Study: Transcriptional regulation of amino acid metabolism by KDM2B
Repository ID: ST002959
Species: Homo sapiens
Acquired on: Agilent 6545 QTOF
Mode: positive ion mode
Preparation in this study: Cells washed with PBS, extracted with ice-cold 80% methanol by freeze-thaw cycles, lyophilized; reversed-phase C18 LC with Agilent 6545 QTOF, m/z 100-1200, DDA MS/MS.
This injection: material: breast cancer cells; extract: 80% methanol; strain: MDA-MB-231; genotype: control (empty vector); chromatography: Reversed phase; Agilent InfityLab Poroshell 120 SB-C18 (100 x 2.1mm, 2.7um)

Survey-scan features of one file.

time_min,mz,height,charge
17.98,200.1638,1.4e6,1
17.98,447.3457,1.2e6,-
17.98,216.1588,5.0e5,1
17.98,520.3541,4.5e5,1
17.98,548.3856,3.9e5,1
17.98,493.3251,3.3e5,-
17.98,349.2574,3.1e5,-
17.98,572.5316,2.3e5,1
17.98,450.3560,2.3e5,-
17.98,431.3831,1.8e5,-
17.98,215.1636,1.7e5,-
17.98,497.2772,1.6e5,-
17.99,116.1432,9.1e5,-
17.99,405.2985,4.4e5,-
17.99,403.3511,3.7e5,1
17.99,385.3483,2.3e5,-
17.99,561.4949,1.7e5,-
17.99,548.4870,1.5e5,-
18.00,470.4745,5.9e5,-
18.00,114.0912,1.8e5,-
18.01,730.4523,1.8e5,1
18.01,397.3668,1.6e5,-
18.02,386.3037,5.8e5,-
18.02,123.0471,3.7e5,-
18.02,401.3806,2.6e5,-
18.02,400.3774,2.3e5,-
18.02,639.5380,1.8e5,-
18.02,351.2887,1.6e5,-
18.04,585.5438,1.3e6,1
18.04,671.5636,1.0e6,-
18.04,344.2249,6.4e5,1
18.04,928.8358,3.3e5,-
18.04,258.2785,3.0e5,-
18.04,862.7524,2.5e5,-
18.05,478.3884,1.2e6,-
18.05,376.3414,5.7e5,1
18.05,527.4663,5.6e5,1
18.05,571.5287,5.1e5,-
18.05,902.8166,4.9e5,-
18.05,904.8207,1.8e5,-
18.05,410.3880,1.6e5,-
18.05,144.1380,1.5e5,-
18.06,706.6004,6.0e5,1
18.06,239.2361,3.7e5,-
18.06,431.2078,2.8e5,-
18.06,374.3059,2.8e5,-
18.06,324.3248,2.6e5,-
18.06,914.8196,1.6e5,1
18.06,980.7974,1.5e5,1
18.07,611.6257,4.9e5,1
18.07,550.6274,3.0e5,1
18.07,536.1642,2.5e5,1
18.08,506.4199,6.1e5,1
18.08,429.4389,3.0e5,-
18.08,556.5292,1.8e5,-
18.09,476.4121,1.0e6,-
18.09,479.3923,4.5e5,-
18.09,509.3729,4.2e5,1
18.09,810.7902,3.8e5,1
18.09,903.8208,3.6e5,-
18.09,270.2781,2.0e5,-
18.09,863.7533,1.6e5,-
18.11,282.2784,1.2e6,-
18.11,412.4041,8.8e5,-
18.11,560.4946,7.1e5,-
18.11,408.3670,5.6e5,-
18.11,929.8378,2.5e5,1
18.11,365.2693,1.5e5,-
18.12,452.3932,1.1e6,1
18.12,256.2260,2.9e5,-
18.12,269.2465,2.2e5,-
18.13,628.1940,2.4e5,1
18.13,286.2730,2.1e5,-
18.14,114.0549,1.5e5,-
18.14,458.4376,1.5e5,-
18.15,610.6221,1.2e6,-
18.15,444.4212,1.1e6,-
18.15,628.4969,1.1e6,1
18.15,708.5957,4.8e5,-
18.15,567.5710,4.4e5,-
18.15,477.4151,3.6e5,-
18.15,332.3303,3.3e5,1
18.15,504.4423,3.2e5,-
18.15,94.0654,2.9e5,-
18.15,425.3799,2.0e5,-
18.15,639.6572,1.9e5,-
18.18,354.3354,3.9e5,1
18.18,638.5347,3.2e5,-
18.18,716.5513,2.4e5,1
18.18,114.0912,1.6e5,-
18.20,672.5645,5.1e5,-
18.20,637.4678,2.4e5,-
18.21,638.6535,3.9e5,-
18.21,659.4813,1.8e5,2
18.21,108.0808,1.7e5,-
18.22,760.5828,2.5e5,-
18.22,734.6323,2.4e5,-
18.22,615.4551,2.3e5,2
18.23,593.4405,2.9e5,2
18.23,318.2997,2.7e5,-
18.23,637.9691,1.6e5,-
18.25,256.2629,2.6e5,-
18.25,571.9304,1.8e5,-
18.26,549.4138,2.7e5,2
18.28,388.3408,1.5e5,-
18.29,522.4360,2.9e5,-
18.29,134.0350,2.6e5,-
18.29,461.3609,1.7e5,-
18.29,735.6343,1.5e5,-
18.31,331.2475,1.2e6,-
18.31,403.2496,1.0e6,1
18.31,588.5558,8.8e5,-
18.31,355.2514,4.6e5,-
18.31,436.4327,3.4e5,-
18.31,371.2232,3.3e5,1
18.31,349.2575,3.1e5,1
18.31,632.5616,2.0e5,1
18.31,489.3120,2.0e5,1
18.31,412.2490,1.5e5,1
18.32,459.3009,2.2e5,1
18.32,369.2305,2.1e5,-
18.32,414.2504,1.8e5,-
18.32,369.3508,1.7e5,-
18.33,401.3401,5.8e5,1
18.33,387.2773,3.2e5,-
18.34,332.3296,1.9e5,-
18.35,297.2774,3.9e5,1
18.35,315.2878,1.9e5,-
18.38,270.2781,3.7e5,-
18.39,328.3196,2.3e5,1
18.40,283.2626,1.1e6,1
18.40,300.2886,3.6e5,1
18.40,658.5243,2.0e5,1
18.41,117.0909,2.1e5,-
18.42,387.3646,1.7e5,-
18.43,408.3670,1.9e5,-
18.47,308.2937,3.8e5,1
18.48,125.9859,6.7e5,-
18.48,190.0379,2.6e5,-
18.50,278.9692,2.0e5,-
18.52,103.0067,6.2e5,-
18.53,177.0064,8.9e5,-
18.53,246.9430,2.0e5,-
18.53,83.0608,1.8e5,-
18.53,209.0327,1.7e5,-
18.53,167.9824,1.5e5,-
18.54,213.1840,2.0e5,-
18.56,374.3258,3.6e5,-
18.56,162.0055,1.7e5,-
18.57,84.9601,9.5e5,-
18.57,153.0048,6.0e5,-
18.57,144.9803,2.5e5,-
18.57,114.0549,1.9e5,-
18.59,138.9828,2.5e5,-
18.65,114.0912,2.3e5,-
18.67,279.1580,1.9e5,-
18.68,262.9151,2.4e5,-
18.68,294.9411,1.9e5,-
18.70,195.0171,1.7e5,-
18.74,172.9781,8.8e5,-
18.75,174.9749,5.4e5,-
18.81,112.9998,1.9e5,-
18.83,199.0103,6.7e5,1
18.83,114.0912,2.7e5,-
18.85,168.9798,8.8e5,-
18.85,121.9870,4.5e5,-
18.85,130.9873,4.3e5,-
18.85,131.9610,4.1e5,-
18.85,208.0109,2.9e5,-
18.85,141.0499,2.6e5,-
18.85,123.9825,1.5e5,-
18.86,120.9793,1.2e6,-
18.86,131.1540,5.8e5,-
18.86,201.0058,2.6e5,-
18.86,128.9795,2.6e5,-
18.87,177.9801,7.5e5,-
18.87,143.9585,1.8e5,-
18.90,171.9785,3.3e5,-
18.90,218.1644,1.7e5,-
18.91,322.9510,1.6e5,-
18.92,136.0615,3.9e5,-
18.93,126.9813,5.4e5,-
18.94,117.9820,1.7e5,-
18.96,143.1538,3.2e5,-
18.96,399.1286,1.8e5,-
19.00,192.0079,9.2e5,-
19.00,139.0542,4.4e5,-
19.00,194.1171,3.9e5,-
19.06,160.9894,6.1e5,-
19.06,177.1382,5.4e5,1
19.06,569.9126,1.6e5,-
19.07,205.9872,8.3e5,-
19.08,398.8773,2.0e5,-
19.11,98.9843,1.4e6,-
19.11,154.9552,6.5e5,-
19.12,191.1534,8.9e5,1
19.13,153.0333,2.9e5,-
19.14,152.0082,1.9e5,-
19.14,112.1120,1.7e5,-
19.14,310.9134,1.6e5,-
19.18,608.9338,1.7e5,-
19.18,188.1291,1.5e5,-
19.20,239.9916,1.6e5,-
19.21,145.1696,2.0e5,-
19.23,182.0228,1.3e6,-
19.23,128.1067,3.9e5,-
19.24,232.1799,6.8e5,-
19.24,592.9407,2.9e5,-
19.26,295.9273,3.1e5,-
19.29,125.0387,5.5e5,-
19.29,464.3717,5.4e5,1
19.29,114.0548,2.9e5,-
19.33,114.0912,2.8e5,-
19.34,182.9945,1.5e5,-
19.46,149.9970,4.7e5,-
19.46,100.0758,4.5e5,-
19.49,294.9193,8.3e5,-
19.53,185.9734,5.2e5,-
19.55,181.0282,3.6e5,-
19.56,309.9060,2.2e5,-
19.58,205.0024,4.9e5,-
19.59,194.0069,7.0e5,-
19.59,119.9866,3.1e5,-
19.60,197.0058,3.7e5,-
19.64,187.9705,1.7e5,-
19.70,606.9183,1.9e5,-
19.71,171.0330,4.2e5,-
19.76,100.1121,4.4e5,-
19.76,172.0319,3.9e5,-
19.77,136.0212,3.0e5,-
19.80,308.8980,2.8e5,-
19.80,114.0912,2.8e5,-
19.92,145.9894,2.3e5,-
19.94,161.9810,7.3e5,-
19.94,171.0330,4.0e5,-
19.98,271.9080,1.5e5,-
20.00,168.0074,3.7e5,-
20.01,280.9035,2.5e5,-
20.04,131.9497,2.1e5,-
20.21,114.0912,2.5e5,-
20.25,179.9914,1.8e5,-
20.41,114.0548,2.4e5,-
20.43,145.0491,4.0e5,-
20.60,114.0912,2.4e5,-
20.64,162.9683,1.9e5,-
20.85,114.0912,2.3e5,-
20.90,114.0548,2.5e5,-
20.91,131.9498,1.5e5,-
20.99,114.0912,2.5e5,-
21.05,184.9851,3.7e5,-
21.26,190.9868,1.9e5,-
21.67,172.9766,1.1e6,-
21.87,436.4326,2.3e5,-
22.22,114.0913,2.5e5,-
23.16,114.0550,2.2e5,-
23.43,114.0550,2.1e5,-
24.65,148.9758,2.0e5,-
24.72,136.9528,3.4e5,-
25.06,136.9528,3.5e5,-
25.26,136.9893,3.4e5,-
25.60,136.9893,3.4e5,-
25.98,136.9893,3.7e5,-
26.07,136.9528,3.3e5,-
26.12,136.9893,3.7e5,-
26.14,149.0118,2.5e5,-
26.53,136.9893,3.4e5,-
26.66,149.0118,2.3e5,-
26.81,136.9528,3.3e5,-
26.98,149.0118,2.6e5,-
27.23,136.9893,3.2e5,-
27.35,148.9757,2.2e5,-
27.74,145.0491,2.4e5,-
27.88,136.9528,3.2e5,-
27.89,145.0491,2.4e5,-
27.95,144.9971,2.1e5,-
27.97,136.9893,3.1e5,-
28.05,149.0118,2.3e5,-
28.40,136.9528,3.2e5,-
28.68,144.9971,2.1e5,-
29.03,136.9893,3.2e5,-
29.08,144.9969,2.1e5,-
29.21,149.0118,2.5e5,-
29.28,136.9528,3.1e5,-
29.31,145.0491,2.2e5,-
29.41,149.0118,2.3e5,-
29.59,136.9893,3.3e5,-
29.64,145.0491,2.3e5,-
